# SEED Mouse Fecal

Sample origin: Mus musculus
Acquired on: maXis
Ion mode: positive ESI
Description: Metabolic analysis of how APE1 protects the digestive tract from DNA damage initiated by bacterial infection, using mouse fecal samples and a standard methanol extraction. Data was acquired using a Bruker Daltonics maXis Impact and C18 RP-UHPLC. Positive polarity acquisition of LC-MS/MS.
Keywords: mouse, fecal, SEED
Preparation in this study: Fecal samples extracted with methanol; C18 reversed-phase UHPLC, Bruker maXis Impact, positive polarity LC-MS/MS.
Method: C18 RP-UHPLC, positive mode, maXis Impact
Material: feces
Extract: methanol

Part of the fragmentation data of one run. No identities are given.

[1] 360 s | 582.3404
**+++, above 40% of base peak** 192.0647, 174.0545, 146.0597
**++, 10-40%** 208.0596, 193.0684, 190.0493, 162.0547, 147.0633
**+, below 10%** 357.2780, 356.2674, 355.2621, 337.2535, 267.1201, 223.0928, 209.0628, 175.0573, 163.0580, 161.1335, 159.1169, 128.0490, 121.1022, 119.0867

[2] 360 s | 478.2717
**+++, above 40% of base peak** 271.1800, 158.0959
**++, 10-40%** 272.1834, 206.0991, 172.1145, 124.1119
**+, below 10%** 319.1823, 300.1799, 299.1742, 283.1998, 207.1017, 203.1176, 188.1437, 184.0728, 159.0993, 151.0743, 149.0970, 132.0809, 130.0659, 125.1149, 105.0700, 91.0546

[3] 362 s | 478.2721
**+++, above 40% of base peak** 271.1798, 158.0962
**++, 10-40%** 272.1823, 206.0995, 172.1154, 149.0962, 124.1123
**+, below 10%** 449.2542, 431.2482, 335.2571, 319.1815, 299.1756, 283.2022, 273.1905, 207.1020, 189.1268, 184.0736, 159.0985, 151.0751, 132.0797, 121.1023, 91.0542

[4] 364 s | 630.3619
**+++, above 40% of base peak** 402.2175, 374.2211, 261.1378, 227.1535
**++, 10-40%** 515.3001, 403.2230, 375.2234, 357.2763, 262.1420, 228.1562, 130.0651
**+, below 10%** 630.3664, 415.2812, 376.2289, 289.1313, 239.1238, 239.0895, 237.1096, 229.1525, 169.0756, 137.0577, 116.0712

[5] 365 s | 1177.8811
**+++, above 40% of base peak** 358.2811, 357.2780
**++, 10-40%** 786.5925, 785.5892, 376.2914, 375.2880, 339.2674
**+, below 10%** 787.5959, 768.5823, 767.5784, 394.3015, 393.2984, 377.2942, 359.2840, 358.0359, 357.8153, 340.2706, 321.2567, 243.2101, 229.1944, 215.1787, 195.1375

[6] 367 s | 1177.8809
**+++, above 40% of base peak** 357.2781
**++, 10-40%** 785.5889, 375.2883, 358.2813
**+, below 10%** 787.5959, 786.5920, 783.5742, 768.5822, 767.5789, 393.2990, 376.2917, 373.2729, 359.2845, 355.2623, 340.2711, 339.2676

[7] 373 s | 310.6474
**+++, above 40% of base peak** 266.0333, 248.0221, 230.0116
**++, 10-40%** 267.0341, 240.0527, 239.1762, 238.0381, 231.0142, 222.0424, 220.0282, 204.0346, 202.0179, 199.1448, 186.0232, 185.1316, 184.0067, 159.1163, 147.1162, 145.0995, 123.0790, 123.0406, 107.0852

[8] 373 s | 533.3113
**+++, above 40% of base peak** 374.2214, 261.1378, 227.1526
**++, 10-40%** 533.3156, 531.3644, 531.3126, 402.2397, 402.2127, 375.2280, 262.1414, 255.1212, 197.0797, 195.0976, 181.0827, 170.0837, 169.0760, 158.0841, 144.0797, 123.0808, 123.0416
**+, below 10%** 137.0595, 99.0448

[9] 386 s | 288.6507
**+++, above 40% of base peak** 233.0800
**++, 10-40%** 256.0031, 237.9928, 184.0721
**+, below 10%** 270.9644, 252.9560, 240.0980, 234.0819, 218.0599, 214.9398, 206.9261, 196.9287, 191.0692, 181.0258, 178.9184, 166.0615, 124.9989, 121.0990, 109.1000, 104.1048, 86.0943, 79.0153

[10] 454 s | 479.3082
**+++, above 40% of base peak** 479.3106
**++, 10-40%** 477.3546, 477.3177, 395.2522, 255.1187, 251.1231, 237.1112, 187.0349, 184.0709, 183.0615, 181.0837, 165.0893, 123.0792, 123.0396
**+, below 10%** 327.1881, 209.0788, 197.0767, 179.0672, 165.0483, 163.0738, 133.1010, 95.0834

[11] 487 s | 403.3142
**+++, above 40% of base peak** 403.3150
**++, 10-40%** 197.0757, 123.0788, 123.0424
**+, below 10%** 278.1447, 277.1433, 271.1177, 255.1224, 237.1104, 221.0790, 219.1017, 203.0702, 183.0603, 181.0823, 165.0522, 137.0936, 137.0585, 125.0203, 124.0458, 109.0623, 97.0645, 95.0469

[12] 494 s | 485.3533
**+++, above 40% of base peak** 485.3550
**++, 10-40%** 123.0405
**+, below 10%** 483.3705, 295.1490, 283.1073, 277.1356, 255.1200, 253.1365, 251.1227, 237.1057, 223.0930, 209.0739, 197.0796, 187.0317, 181.0822, 179.1012, 165.0846, 139.0723, 123.1153, 123.0802, 121.0627, 109.1005

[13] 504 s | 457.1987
**+++, above 40% of base peak** 455.3298
**++, 10-40%** 325.1602, 267.1170, 255.1157, 251.1214, 237.1086, 223.0940, 197.0769, 195.0961, 183.0594, 181.0806, 179.1025, 165.0495, 123.0404
**+, below 10%** 455.2267, 293.1336, 269.1337, 265.1039, 193.0825, 139.0742, 137.0581, 121.0611

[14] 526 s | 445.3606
**+++, above 40% of base peak** 445.3603
**++, 10-40%** 443.3426, 123.0395
**+, below 10%** 369.1823, 313.1577, 255.1178, 237.1075, 223.0964, 209.0760, 197.0747, 195.0949, 183.0614, 181.0819, 179.1036, 177.0875, 169.0843, 165.0879, 138.0637, 137.0571, 123.0782, 111.0442, 97.0633

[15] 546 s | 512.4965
**+++, above 40% of base peak** 512.4954, 283.2603, 256.2611
**++, 10-40%** 284.2640, 267.1163, 257.2653, 251.1241, 251.0870, 237.1061, 228.2296, 209.0754, 197.0754, 193.0815, 181.0809, 123.0409
**+, below 10%** 311.2913, 274.2714, 221.1115, 179.0651, 137.0572, 123.0784, 109.1019

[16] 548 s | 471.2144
**+++, above 40% of base peak** 471.2110, 361.1907, 267.1181, 255.1169, 209.0781, 207.0961, 197.0761, 181.0834, 137.0560, 123.0400, 109.0999
**++, 10-40%** 469.2330, 339.1721, 269.1353, 237.1069, 235.1266, 221.1145, 211.0909, 193.0843, 123.0792, 121.1013, 121.0609

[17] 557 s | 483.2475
**+++, above 40% of base peak** 483.2501, 481.2374, 239.0861, 237.1084, 235.1270, 223.0916, 195.0963, 181.0817, 177.0866, 137.0560, 123.0396
**++, 10-40%** 481.2630, 295.1467, 293.1694, 221.1125, 209.0770, 197.0764, 193.0805, 179.1029, 165.0865, 123.1169, 123.0771

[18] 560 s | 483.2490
**+++, above 40% of base peak** 483.2506, 255.1172, 237.1061, 223.0917, 221.1139, 209.0755, 195.0965, 181.0809, 137.0550, 123.0398
**++, 10-40%** 481.2695, 481.2320, 311.1396, 295.1476, 267.1162, 193.0799, 179.1018, 179.0657, 165.0494, 123.1162, 123.0797, 109.0994

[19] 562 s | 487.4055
**+++, above 40% of base peak** 487.4041
**++, 10-40%** 485.3891, 209.0755, 197.0757, 123.0396
**+, below 10%** 485.2587, 283.1147, 267.1211, 255.1201, 253.1377, 237.1058, 235.1250, 223.0913, 211.0866, 207.0965, 193.0804, 181.0808, 179.1047, 139.0734, 137.0555, 123.0794, 101.0585

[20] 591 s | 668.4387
**+++, above 40% of base peak** 668.4361
**++, 10-40%** 329.1532, 255.1173, 237.1075, 209.0768, 181.0818, 137.0572, 123.0396
**+, below 10%** 367.2050, 325.1595, 311.1404, 307.1436, 267.1140, 253.1034, 251.1244, 221.1126, 211.0905, 197.0759, 195.0986, 193.0814, 179.1040, 123.0782

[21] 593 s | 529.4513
**+++, above 40% of base peak** 529.4523
**++, 10-40%** 527.4400, 123.0396
**+, below 10%** 527.3948, 311.1417, 283.1093, 271.1126, 269.1332, 267.1169, 255.1176, 237.1077, 223.0913, 221.1111, 211.0926, 209.0776, 197.0751, 195.0964, 193.0792, 181.0808, 179.0655, 137.0572, 123.0787

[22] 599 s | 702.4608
**+++, above 40% of base peak** 702.4592
**++, 10-40%** 255.1170, 137.0549, 123.0398
**+, below 10%** 700.5456, 699.5457, 699.4934, 399.1889, 341.1525, 329.1524, 325.1583, 311.1417, 271.1126, 267.1142, 253.1020, 251.1203, 237.1084, 197.0765, 195.0965, 181.0822, 179.0645, 165.0510

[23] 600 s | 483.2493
**+++, above 40% of base peak** 209.0747, 181.0811, 137.0548, 123.0403
**++, 10-40%** 483.2516, 481.2601, 481.2292, 353.1877, 351.1733, 295.1453, 293.1303, 255.1171, 251.1198, 237.1060, 235.1276, 223.0918, 197.0765, 195.0966, 193.0800, 179.0651, 177.0861, 121.0614

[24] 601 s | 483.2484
**+++, above 40% of base peak** 237.1058, 181.0796, 123.0397
**++, 10-40%** 483.2520, 481.2677, 481.2293, 295.1499, 277.1372, 251.1227, 235.1253, 223.0905, 221.1150, 209.0759, 197.0765, 195.0981, 193.0795, 183.0600, 179.0655, 177.0859, 163.0712, 137.0567, 123.0778

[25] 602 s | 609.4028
**+++, above 40% of base peak** 609.4036
**++, 10-40%** 123.0390
**+, below 10%** 607.3010, 505.3271, 447.2878, 329.1562, 311.1438, 309.1655, 307.1476, 255.1167, 253.0999, 251.1202, 237.1076, 235.1286, 211.0909, 209.0757, 197.0751, 195.0948, 193.0798, 183.0592, 181.0798, 137.0556

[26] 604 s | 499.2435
**+++, above 40% of base peak** 255.1167, 237.1061, 181.0810, 137.0549, 123.0397
**++, 10-40%** 499.2498, 497.2585, 295.1490, 251.1196, 251.0864, 239.0882, 235.1296, 223.0925, 221.1102, 211.0894, 209.0762, 197.0776, 195.0975, 193.0815, 179.0644, 123.0804, 121.0610

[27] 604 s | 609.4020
**+++, above 40% of base peak** 609.4010
**++, 10-40%** 123.0398
**+, below 10%** 607.2991, 447.2872, 351.1757, 329.1521, 311.1414, 295.1483, 293.1321, 271.1153, 267.1171, 255.1147, 253.1373, 253.1008, 251.1212, 237.1064, 209.0764, 197.0763, 195.0962, 193.0806, 181.0814, 137.0559

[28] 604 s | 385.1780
**+++, above 40% of base peak** 255.1161, 237.1063, 183.0609, 181.0817, 123.0396
**++, 10-40%** 383.2038, 295.1464, 251.1216, 223.0916, 221.1123, 197.0756, 195.0959, 179.1019, 179.0664, 165.0510, 163.0696, 137.0948, 137.0546, 135.0786, 123.0790, 121.0988, 121.0608

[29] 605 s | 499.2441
**+++, above 40% of base peak** 255.1177, 237.1075, 181.0813, 137.0556, 123.0405
**++, 10-40%** 311.1421, 295.1459, 267.1161, 253.1008, 251.1215, 235.1280, 223.0900, 209.0757, 197.0752, 195.0970, 193.0793, 183.0597, 179.1028, 179.0643, 177.0875, 123.0785, 121.0622

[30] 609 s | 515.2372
**+++, above 40% of base peak** 255.1163, 237.1071, 197.0759, 137.0567, 123.0394
**++, 10-40%** 513.2525, 271.1132, 269.1302, 256.2590, 253.1001, 239.1195, 235.1258, 223.0910, 221.1087, 211.0896, 209.0765, 195.0961, 193.0795, 183.0612, 181.0821, 179.0656, 123.0791

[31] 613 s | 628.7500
**+++, above 40% of base peak** 628.7499
**+, below 10%** 563.3678, 505.3251, 467.2991, 447.2853, 409.2614, 380.2416, 329.1542, 255.1181, 253.1011, 251.1214, 237.1056, 223.0908, 209.0755, 197.0770, 195.0960, 193.0804, 181.0820, 179.1026, 153.0504, 137.0561, 123.0394

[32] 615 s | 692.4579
**+++, above 40% of base peak** 692.4570
**++, 10-40%** 329.1559, 123.0400
**+, below 10%** 689.5577, 689.3601, 387.1935, 385.1799, 313.1577, 311.1420, 293.1677, 271.1116, 255.1174, 253.1000, 251.1222, 235.1262, 211.0936, 209.0746, 197.0759, 195.0962, 193.0804, 181.0808, 137.0555

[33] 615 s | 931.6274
**+++, above 40% of base peak** 931.6302
**+, below 10%** 854.5765, 853.5737, 795.5290, 737.4880, 679.4488, 622.4031, 621.4127, 563.3646, 505.3293, 447.2881, 389.2454, 341.1537, 255.1180, 223.0897, 215.1419, 197.0758, 181.0815, 175.1310, 157.1010, 137.0538, 123.0395

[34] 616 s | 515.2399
**+++, above 40% of base peak** 255.1177, 197.0768, 181.0821, 137.0557, 123.0402
**++, 10-40%** 515.2393, 513.2565, 325.1546, 313.1579, 283.1109, 269.1360, 267.1162, 256.2622, 253.1353, 237.1061, 211.0919, 209.0742, 207.0969, 195.0952, 193.0807, 179.0654, 123.0783

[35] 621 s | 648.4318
**+++, above 40% of base peak** 648.4297
**+, below 10%** 645.5446, 563.3680, 505.3307, 447.2842, 389.2448, 380.2405, 341.1509, 329.1528, 255.1165, 237.1082, 211.0915, 209.0776, 197.0762, 195.0960, 193.0811, 183.0611, 181.0814, 153.0509, 137.0556, 123.0403, 117.0896

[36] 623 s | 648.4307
**+++, above 40% of base peak** 648.4296
**+, below 10%** 645.5296, 621.4111, 563.3646, 505.3303, 467.2990, 447.2871, 438.2813, 409.7606, 389.2461, 380.2378, 351.2133, 341.1542, 329.1539, 255.1172, 251.1214, 209.0761, 197.0741, 195.0975, 181.0797, 137.0555, 123.0391

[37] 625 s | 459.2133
**+++, above 40% of base peak** 255.1173, 123.0398
**++, 10-40%** 457.3374, 457.2357, 329.1539, 269.1313, 267.1191, 251.1210, 237.1066, 209.0770, 197.0752, 195.0947, 193.0807, 183.0621, 181.0808, 179.0669, 177.0860, 165.0501, 139.0708, 137.0547, 123.0770, 121.0606

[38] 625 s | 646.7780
**+++, above 40% of base peak** 621.4058, 467.3011, 447.2855, 438.2803, 389.2465, 380.2373, 341.1530, 329.1519, 255.1156, 197.0755, 195.0972, 181.0811, 137.0552, 123.0401
**++, 10-40%** 644.5223, 563.3702, 505.3308, 409.2616, 311.1428, 237.1059, 183.0615, 117.0907

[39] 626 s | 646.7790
**+++, above 40% of base peak** 621.4112, 563.3660, 505.3267, 496.3246, 467.3029, 447.2873, 438.2788, 409.2619, 389.2454, 343.1691, 341.1540, 329.1512, 313.1587, 255.1171, 209.0754, 197.0754, 183.0604, 181.0790, 137.0557, 123.0400
**++, 10-40%** 644.5127, 195.0959

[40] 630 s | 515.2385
**+++, above 40% of base peak** 255.1168, 237.1073, 197.0749, 181.0804, 123.0399
**++, 10-40%** 325.1570, 309.1606, 269.1299, 267.1139, 253.1000, 251.1210, 239.1224, 211.0918, 209.0757, 195.0958, 193.0827, 183.0598, 179.0995, 177.0845, 163.0728, 138.0618, 137.0554

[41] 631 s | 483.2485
**+++, above 40% of base peak** 483.2469, 295.1475, 237.1059, 223.0915, 181.0815, 123.0398
**++, 10-40%** 481.2624, 353.1824, 351.1771, 293.1706, 293.1296, 277.1374, 255.1174, 251.1206, 235.1257, 221.1119, 209.0754, 197.0745, 193.0805, 179.0628, 177.0856, 137.0562

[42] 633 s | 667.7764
**+++, above 40% of base peak** 667.7756
**+, below 10%** 505.3287, 496.3209, 467.3032, 447.2865, 438.2807, 409.2572, 389.2445, 380.2374, 329.1520, 271.1129, 255.1142, 253.1009, 237.1074, 223.0907, 211.0923, 197.0755, 195.0938, 183.0599, 181.0809, 137.0548, 123.0395

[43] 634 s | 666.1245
**+++, above 40% of base peak** 621.4059, 563.3691, 505.3238, 496.3229, 467.2990, 447.2856, 438.2821, 409.2574, 389.2437, 380.2393, 351.2195, 329.1487, 313.1885, 295.1493, 255.1163, 209.0764, 197.0742, 193.0816, 181.0813, 137.0558, 123.0403, 117.0890

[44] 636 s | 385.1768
**+++, above 40% of base peak** 255.1165, 183.0600, 123.0393, 121.0603
**++, 10-40%** 385.1760, 383.1942, 383.1614, 295.1483, 256.1168, 253.1012, 237.1059, 223.0902, 209.0764, 197.0743, 195.0980, 181.0799, 179.0638, 139.0732, 138.0623, 137.0539, 123.0795, 97.0648

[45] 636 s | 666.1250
**+++, above 40% of base peak** 621.4066, 563.3707, 505.3243, 496.3197, 467.2994, 447.2849, 438.2799, 409.2617, 389.2438, 380.2400, 351.2183, 237.1049, 209.0749, 197.0778, 195.0963, 181.0812, 123.0393, 117.0893
**++, 10-40%** 329.1499, 255.1170, 211.0908, 137.0569

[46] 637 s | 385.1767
**+++, above 40% of base peak** 255.1169, 197.0761, 183.0598, 123.0398, 121.0606
**++, 10-40%** 385.1714, 383.1972, 253.1019, 251.1217, 237.1048, 223.0907, 209.0751, 195.0960, 193.0788, 181.0811, 179.0646, 177.0859, 165.0506, 164.0776, 138.0624, 137.0556, 95.0464

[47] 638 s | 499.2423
**+++, above 40% of base peak** 255.1174, 237.1053, 209.0755, 181.0801, 123.0400
**++, 10-40%** 499.2417, 497.2667, 497.2288, 295.1469, 267.1153, 251.1202, 235.1286, 223.0900, 221.1104, 197.0750, 195.0956, 193.0789, 183.0598, 179.0639, 163.0701, 137.0544, 121.0607

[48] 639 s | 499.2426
**+++, above 40% of base peak** 255.1153, 237.1056, 223.0891, 209.0762, 197.0762, 195.0954, 181.0794, 179.0643, 137.0553, 123.0397
**++, 10-40%** 499.2419, 497.2609, 369.1837, 309.1630, 295.1476, 251.1207, 235.1260, 221.1111, 193.0798, 183.0610, 179.1013, 121.0605

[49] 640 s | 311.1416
**+++, above 40% of base peak** 181.0803, 123.0400
**++, 10-40%** 311.1405, 309.1598, 309.1220, 253.1352, 251.1200, 237.1050, 235.1241, 221.1128, 195.0965, 193.0774, 183.0606, 179.0670, 163.0705, 125.0174, 121.0640, 109.1017
**+, below 10%** 255.1145, 164.0764, 124.0471, 95.0452

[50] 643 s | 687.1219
**+++, above 40% of base peak** 687.1223
**+, below 10%** 685.5656, 685.4260, 467.3014, 409.2567, 385.1761, 381.1783, 369.1810, 329.1531, 325.1581, 255.1160, 253.1021, 251.1230, 237.1066, 211.0892, 209.0754, 197.0755, 195.0974, 193.0807, 181.0812, 137.0557, 123.0399

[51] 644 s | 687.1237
**+++, above 40% of base peak** 687.1213
**+, below 10%** 685.5738, 685.4238, 563.3671, 505.3258, 438.2763, 409.2596, 387.1902, 385.1716, 380.2368, 329.1505, 325.1573, 255.1182, 253.1013, 223.0908, 209.0765, 197.0762, 195.0961, 193.0788, 181.0806, 137.0560, 123.0396

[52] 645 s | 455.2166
**+++, above 40% of base peak** 209.0747, 181.0794, 137.0552, 123.0398
**++, 10-40%** 455.2151, 453.2326, 453.2016, 267.1158, 255.1152, 253.0990, 251.1209, 237.1056, 223.0912, 221.1132, 207.0939, 197.0747, 195.0950, 193.0809, 179.1004, 179.0647, 165.0484, 121.0599

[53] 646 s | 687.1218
**+++, above 40% of base peak** 687.1209
**+, below 10%** 685.5576, 685.4190, 679.4468, 621.4064, 563.3628, 505.3286, 496.3163, 467.2986, 447.2835, 438.2774, 409.2593, 389.2446, 380.2374, 329.1494, 255.1151, 197.0755, 195.0957, 181.0798, 137.0539, 123.0389, 117.0895

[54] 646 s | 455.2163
**+++, above 40% of base peak** 209.0741, 197.0743, 193.0810, 181.0800, 137.0541, 123.0398
**++, 10-40%** 453.2330, 453.1972, 269.1288, 267.1157, 255.1152, 253.1015, 251.1206, 235.1263, 223.0902, 221.1100, 211.0882, 195.0934, 183.0589, 179.0993, 179.0667, 177.0860

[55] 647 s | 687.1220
**+++, above 40% of base peak** 687.1216
**+, below 10%** 685.5572, 685.4241, 679.4451, 621.4070, 563.3671, 554.3594, 525.3372, 505.3253, 496.8255, 496.3199, 467.3011, 447.2839, 438.2792, 409.2584, 389.2443, 380.2390, 329.1497, 255.1164, 195.0965, 181.0807, 123.0397

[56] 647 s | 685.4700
**+++, above 40% of base peak** 679.4488, 621.4060, 563.3649, 525.3417, 505.3285, 496.8223, 496.3217, 467.8003, 467.2996, 447.2837, 438.2784, 409.2597, 389.2451, 380.2384, 351.2163, 329.1486, 255.1156, 209.0748, 193.0802, 186.1195, 181.0801, 123.0398

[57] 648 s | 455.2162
**+++, above 40% of base peak** 255.1138, 209.0746, 193.0811, 123.0398
**++, 10-40%** 455.2137, 453.2339, 323.1429, 267.1158, 265.0995, 251.1202, 249.1066, 237.1040, 235.1258, 223.0905, 207.0969, 197.0745, 195.0923, 181.0824, 179.0998, 179.0659, 137.0541, 121.0598

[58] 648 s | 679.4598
**+++, above 40% of base peak** 525.3389, 496.3203, 467.3031, 447.2864, 438.7785, 438.2794, 409.7609, 409.2582, 389.2440, 380.2395, 175.1295, 123.0395
**++, 10-40%** 621.4038, 563.3681, 554.3580, 505.3232, 467.7977, 371.2347, 329.1490, 181.0802, 137.0544, 117.0884

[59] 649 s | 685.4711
**+++, above 40% of base peak** 679.4460, 621.4069, 563.3676, 525.3412, 505.3277, 496.8220, 496.3182, 467.3004, 447.2854, 438.7825, 438.2804, 409.2583, 389.2444, 380.2362, 351.2181, 329.1518, 255.1169, 181.0806, 123.0393
**++, 10-40%** 467.8001, 371.2354, 313.1924

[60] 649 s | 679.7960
**+++, above 40% of base peak** 525.3391, 505.3260, 496.8204, 496.3215, 467.3000, 447.2857, 438.2789, 409.2598, 389.2456, 380.2390, 209.0750, 197.0748, 123.0394, 117.0894
**++, 10-40%** 621.4050, 563.3643, 467.8024, 351.2192, 255.1160, 181.0808, 157.1016, 137.0547
